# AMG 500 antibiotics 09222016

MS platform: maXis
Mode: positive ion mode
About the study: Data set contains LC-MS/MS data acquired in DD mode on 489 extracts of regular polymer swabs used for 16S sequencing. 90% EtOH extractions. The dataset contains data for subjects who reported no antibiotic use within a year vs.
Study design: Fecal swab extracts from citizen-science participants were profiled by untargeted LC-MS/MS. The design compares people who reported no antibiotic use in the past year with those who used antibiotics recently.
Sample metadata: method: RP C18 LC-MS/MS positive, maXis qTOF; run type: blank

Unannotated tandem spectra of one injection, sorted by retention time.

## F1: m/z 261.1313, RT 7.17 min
Mass: 259.097 259.126 261.134
rel. int.: 5.9 11.1 100.0

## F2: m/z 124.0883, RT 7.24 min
Mass: 123.095 124.039 124.068 124.088
rel. int.: 26.4 4.9 20.0 100.0

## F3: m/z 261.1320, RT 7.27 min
Mass: 120.085 124.087 145.046 197.151 206.194 259.113 261.134
rel. int.: 11.7 8.4 6.1 8.2 5.9 18.4 100.0

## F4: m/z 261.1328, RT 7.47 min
Mass: 259.111
rel. int.: 100.0

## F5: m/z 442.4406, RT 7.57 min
Mass: 121.067 121.103 123.119 127.946 135.122 150.137 163.151 287.284 315.299 372.396 406.329 427.743 440.275 442.441
rel. int.: 4.7 5.5 16.8 5.3 7.4 6.2 5.5 5.3 5.2 6.9 5.0 6.8 4.6 100.0

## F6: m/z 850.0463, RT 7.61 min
Mass: 115.074 175.134 228.910 245.933 246.926 247.931 263.229 563.968 675.982 808.001 808.997 846.607 846.661 850.045
rel. int.: 4.5 11.5 4.9 8.5 3.5 3.7 4.5 6.4 9.9 100.0 15.9 4.5 4.5 18.3

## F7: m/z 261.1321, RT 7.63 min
Mass: 221.117 242.235 259.126 261.133
rel. int.: 5.4 7.5 13.1 100.0

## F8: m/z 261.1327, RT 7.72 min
Mass: 133.103 177.163 261.130
rel. int.: 10.2 4.7 100.0

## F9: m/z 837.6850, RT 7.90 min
Mass: 98.986 99.083 101.096 117.091 146.109 156.106 175.136 244.171 311.294 312.298 833.728 835.562 836.033 837.682
rel. int.: 1.0 0.8 1.1 4.1 0.8 0.9 2.0 0.9 6.3 2.1 2.3 1.4 1.7 100.0

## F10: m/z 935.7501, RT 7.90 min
Mass: 283.265 284.270 297.281 311.296 312.300 313.300 415.347 875.713
rel. int.: 98.5 17.5 2.5 100.0 16.8 4.0 3.1 2.6

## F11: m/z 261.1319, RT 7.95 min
Mass: 177.131 198.183 242.108 259.116 261.132
rel. int.: 11.3 7.6 9.9 9.3 100.0

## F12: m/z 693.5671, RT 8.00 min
Mass: 82.076 117.090 135.104 139.149 199.033 280.277 282.290 283.265 284.266 309.279 454.297 690.613 690.656 693.564
rel. int.: 1.4 2.7 1.5 1.5 1.5 2.0 1.7 10.1 2.3 2.6 1.8 1.5 2.2 100.0

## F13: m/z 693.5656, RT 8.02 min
Mass: 117.074 175.135 201.124 222.162 255.142 283.265 284.157 309.276 364.313 405.162 552.537 690.994 691.460 693.563
rel. int.: 1.6 1.2 1.7 1.6 1.4 4.5 1.3 4.6 1.3 1.4 2.5 1.5 4.5 100.0

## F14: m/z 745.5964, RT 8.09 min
Mass: 99.079 108.089 117.091 157.103 189.088 204.143 215.186 309.293 463.340 466.306 742.635 743.583 743.652 745.596
rel. int.: 1.2 1.6 5.5 1.5 3.2 1.2 1.3 1.8 2.3 1.2 1.6 1.2 1.2 100.0

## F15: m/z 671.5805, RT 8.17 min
Mass: 83.089 243.867 255.234 256.234 283.265 284.268 311.299 312.301 339.330
rel. int.: 2.0 2.1 9.2 2.1 100.0 17.5 10.5 4.1 2.1

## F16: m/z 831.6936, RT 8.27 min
Mass: 117.090 283.264 284.267 285.267 311.297 312.300
rel. int.: 2.0 51.4 9.7 2.0 100.0 17.5

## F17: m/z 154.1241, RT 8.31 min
Mass: 95.086 154.123
rel. int.: 10.4 100.0

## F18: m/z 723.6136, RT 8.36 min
Mass: 117.094 175.135 307.263 309.281 310.283 311.291 663.467 719.580 720.585 721.587
rel. int.: 2.2 2.7 2.2 100.0 24.1 4.0 2.7 15.3 36.9 6.8

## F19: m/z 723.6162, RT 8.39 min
Mass: 175.136 309.279 310.283 311.288 495.270 663.454 664.463 719.579 720.586 721.580
rel. int.: 2.2 100.0 18.1 4.7 2.4 7.6 2.2 9.6 29.2 8.3

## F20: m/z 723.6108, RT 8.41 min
Mass: 81.068 95.084 99.084 307.262 309.280 310.283 311.294 440.203 495.274 663.469 664.451 719.580 720.581 721.583
rel. int.: 2.5 2.1 2.2 3.4 100.0 19.9 4.7 2.7 2.4 4.2 4.0 8.7 23.5 5.1

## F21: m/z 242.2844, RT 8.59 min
Mass: 85.103 105.066 151.087 184.075 225.169 242.286
rel. int.: 13.2 5.0 5.3 9.9 10.6 100.0

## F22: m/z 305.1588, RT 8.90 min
Mass: 154.123 227.207 236.202 287.960 303.139 303.161 303.192 303.237 305.156
rel. int.: 9.3 10.6 7.0 3.7 16.6 13.3 10.3 12.0 100.0

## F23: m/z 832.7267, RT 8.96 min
Mass: 87.045 115.075 117.092 175.132 196.005 233.174 283.265 284.270 291.218 311.295 312.298 545.371 830.713 832.726
rel. int.: 1.7 1.9 6.5 3.2 1.5 3.6 30.2 6.6 2.0 32.3 4.2 1.5 2.3 100.0

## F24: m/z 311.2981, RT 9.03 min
Mass: 85.100 95.084 109.100 115.054 117.086 135.119 156.135 179.180 248.246 249.202 265.245 270.283 271.226 311.297
rel. int.: 26.8 11.8 10.5 8.3 8.6 6.4 6.4 10.9 11.8 13.7 11.5 10.2 8.3 100.0

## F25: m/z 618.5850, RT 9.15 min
Mass: 119.085 154.124 180.142 268.300 306.274 310.343 446.436 447.432 464.481 465.483 615.457 615.540 616.539 618.585
rel. int.: 1.4 7.3 7.2 2.0 5.1 2.6 12.8 1.4 4.9 1.9 3.0 2.8 3.1 100.0

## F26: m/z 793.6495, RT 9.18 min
Mass: 79.063 98.023 117.095 118.097 173.129 233.174 235.093 283.263 284.272 311.299 312.300 535.403 791.252 793.655
rel. int.: 1.6 1.5 2.6 1.5 1.5 2.4 2.5 6.9 4.0 10.5 5.3 1.7 1.7 100.0

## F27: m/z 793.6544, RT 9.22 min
Mass: 154.082 170.122 175.134 194.204 197.079 249.186 311.293 312.308 313.303 335.768 429.276 790.543 791.623 793.652
rel. int.: 1.3 1.3 1.4 1.2 1.1 1.1 1.8 3.3 1.9 1.3 1.4 1.1 1.4 100.0

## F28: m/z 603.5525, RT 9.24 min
Mass: 98.985 116.995 174.183 267.172 285.185 435.354 603.544
rel. int.: 100.0 15.7 2.1 12.1 2.2 2.7 3.3

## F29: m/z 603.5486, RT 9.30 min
Mass: 98.985 116.995 267.170 435.364 600.496 603.547
rel. int.: 100.0 10.2 10.6 5.7 2.8 2.6

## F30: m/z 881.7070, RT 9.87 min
Mass: 135.097 168.131 311.294 312.296 356.137 503.248 597.422 609.276 670.727 839.207 870.144 877.157 877.751 881.704
rel. int.: 0.7 0.8 7.1 2.8 0.6 0.6 2.0 1.3 1.1 0.7 1.0 0.8 1.0 100.0

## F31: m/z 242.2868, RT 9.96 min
Mass: 113.133
rel. int.: 100.0

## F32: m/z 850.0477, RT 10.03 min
Mass: 87.045 108.086 117.091 175.135 212.915 245.940 563.970 583.970 655.973 675.974 693.988 808.005 808.998 850.048
rel. int.: 4.0 5.2 11.2 12.0 3.9 4.0 3.8 3.9 4.8 6.4 4.9 100.0 17.4 8.8

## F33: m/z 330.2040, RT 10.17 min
Mass: 83.061 97.109 124.087 125.074 125.092 148.086 161.116 165.117 166.096 207.126 208.126 227.206 230.144 289.179
rel. int.: 11.6 5.4 77.1 7.6 9.1 21.4 5.9 19.0 5.2 100.0 8.1 8.1 5.4 5.0

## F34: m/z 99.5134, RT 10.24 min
Mass: 84.944 88.005 89.005 97.010 98.012
rel. int.: 6.3 28.6 9.4 100.0 9.6

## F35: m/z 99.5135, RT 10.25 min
Mass: 74.938 87.003 88.005 88.023 89.005 92.951 93.955 96.010 97.010 98.009
rel. int.: 16.3 7.1 46.9 8.3 8.1 7.7 7.1 18.6 100.0 28.9

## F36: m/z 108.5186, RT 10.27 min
Mass: 86.007 87.004 95.011 97.010 98.012 106.015
rel. int.: 50.0 38.9 23.3 51.1 74.5 100.0

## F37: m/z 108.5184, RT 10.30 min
Mass: 86.007 87.005 89.001 91.084 95.013 96.010 97.011 97.036 98.005 99.947 104.016 105.008 105.115 106.016
rel. int.: 100.0 76.2 15.1 17.6 13.4 91.2 51.0 20.9 16.3 8.4 20.1 26.8 5.0 92.0

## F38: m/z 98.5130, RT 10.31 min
Mass: 87.005 88.006 90.946 95.010 96.009 97.012
rel. int.: 73.9 11.2 9.7 5.2 100.0 67.2

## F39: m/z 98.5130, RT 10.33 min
Mass: 74.954 87.006 87.044 88.009 88.953 90.947 95.011 95.034 96.010 96.112 97.010
rel. int.: 4.6 57.4 8.3 6.4 4.6 7.0 20.8 3.7 100.0 6.4 69.1

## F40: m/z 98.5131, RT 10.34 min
Mass: 86.006 87.005 87.068 88.006 90.946 95.012 95.032 96.011 97.011
rel. int.: 9.2 71.6 3.5 10.4 6.0 9.3 9.8 100.0 24.2

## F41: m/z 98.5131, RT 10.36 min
Mass: 78.000 85.028 86.007 87.005 88.022 88.954 95.013 95.034 96.011 97.010
rel. int.: 5.9 4.8 8.1 59.1 4.7 5.3 18.4 11.3 100.0 12.3

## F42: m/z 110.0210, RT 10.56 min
Mass: 77.003 86.009 87.005 88.008 90.948 95.014 96.010 98.017
rel. int.: 11.9 32.3 90.4 11.0 9.6 59.7 100.0 18.8

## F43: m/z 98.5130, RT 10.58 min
Mass: 74.976 77.999 84.948 86.008 87.004 88.954 90.947 94.028 95.014 96.011
rel. int.: 10.6 6.9 4.2 22.6 39.8 9.6 5.9 13.8 13.0 100.0

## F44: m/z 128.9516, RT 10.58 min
Mass: 114.971 128.952
rel. int.: 56.7 100.0

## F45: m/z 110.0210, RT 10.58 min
Mass: 86.006 87.006 87.075 88.880 90.948 95.012 96.011 97.009 100.015 100.944 105.976 106.006
rel. int.: 70.2 80.8 26.5 11.9 22.5 27.1 100.0 32.4 26.5 15.9 7.9 27.8

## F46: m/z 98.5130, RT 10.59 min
Mass: 86.025 87.005 93.880 95.013 96.009
rel. int.: 18.5 97.1 6.7 22.4 100.0

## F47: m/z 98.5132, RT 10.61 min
Mass: 74.954 77.997 78.911 86.008 87.005 88.026 95.015 96.012
rel. int.: 4.3 15.6 12.5 16.2 100.0 12.2 10.5 79.0

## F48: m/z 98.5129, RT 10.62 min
Mass: 84.003 86.006 87.008 95.015 96.010
rel. int.: 13.5 15.6 60.0 20.0 100.0

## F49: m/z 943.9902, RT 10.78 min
Mass: 95.081 190.940 236.909 285.855 433.938 487.700 508.813 546.735 548.696 624.027 630.289 810.404 825.057 943.991
rel. int.: 5.8 7.2 5.1 6.9 6.3 12.9 5.1 9.6 6.3 6.7 5.4 6.5 6.3 100.0

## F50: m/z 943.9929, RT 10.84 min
Mass: 115.058 135.122 176.007 321.772 337.168 420.798 441.264 648.744 666.580 718.866 731.220 938.781 940.991 943.997
rel. int.: 10.4 9.9 8.4 10.2 8.2 10.7 8.9 11.7 11.4 10.4 9.2 9.2 9.4 100.0

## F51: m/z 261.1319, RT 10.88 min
Mass: 81.034 117.968 133.067 164.985 181.900 186.933 199.980 204.947 206.918 214.926 229.954 257.920 257.983 261.131
rel. int.: 11.4 10.8 6.5 7.8 11.1 7.2 8.5 14.1 9.5 7.2 10.1 5.2 8.2 100.0

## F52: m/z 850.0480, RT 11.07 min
Mass: 225.930 236.957 243.947 244.929 245.941 246.918 248.916 337.948 383.205 431.944 727.589 808.002 809.000 850.054
rel. int.: 5.7 6.0 5.3 7.1 12.3 5.5 3.9 4.0 5.6 6.0 4.8 100.0 21.6 17.8

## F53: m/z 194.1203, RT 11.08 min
Mass: 89.059 107.053 108.054 129.955 135.043 136.953 148.992 164.991 167.946 170.977 175.977 178.961 181.914 194.116
rel. int.: 14.8 10.4 14.8 11.6 67.6 13.2 12.0 27.6 12.8 26.0 8.8 15.6 10.4 100.0

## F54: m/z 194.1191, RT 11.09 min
Mass: 117.974 130.972 135.045 136.951 143.862 147.970 148.989 152.982 158.964 164.982 168.927 170.973 179.983 194.119
rel. int.: 14.0 10.7 61.5 8.4 6.9 7.9 39.3 8.7 6.6 7.7 6.6 6.4 8.9 100.0

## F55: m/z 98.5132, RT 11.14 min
Mass: 86.007 87.004 87.073 95.011 96.009 96.129
rel. int.: 6.8 100.0 13.2 16.3 88.7 10.2

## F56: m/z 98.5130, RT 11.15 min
Mass: 86.006 87.005 90.947 95.016 96.009
rel. int.: 3.7 75.1 5.6 8.1 100.0

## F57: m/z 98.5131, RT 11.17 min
Mass: 76.967 86.006 87.005 90.949 95.015 96.010
rel. int.: 2.3 7.0 62.2 4.9 6.2 100.0

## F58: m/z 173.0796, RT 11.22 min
Mass: 80.990 117.961 125.964 126.996 131.933 132.008 139.986 140.030 149.942 150.022 150.962 161.067 170.073 173.080
rel. int.: 17.1 14.9 12.2 11.7 15.3 27.0 10.8 14.9 62.2 37.4 21.6 11.7 18.0 100.0

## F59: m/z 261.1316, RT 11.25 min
Mass: 131.002 146.982 158.967 162.033 196.917 214.900 215.132 219.956 231.897 237.904 244.095 261.131
rel. int.: 17.4 6.5 9.6 5.2 11.3 11.7 14.3 6.1 8.7 10.9 19.6 100.0

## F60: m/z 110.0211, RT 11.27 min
Mass: 87.005 95.015 96.010 99.949 104.019
rel. int.: 100.0 11.6 72.5 12.2 9.0
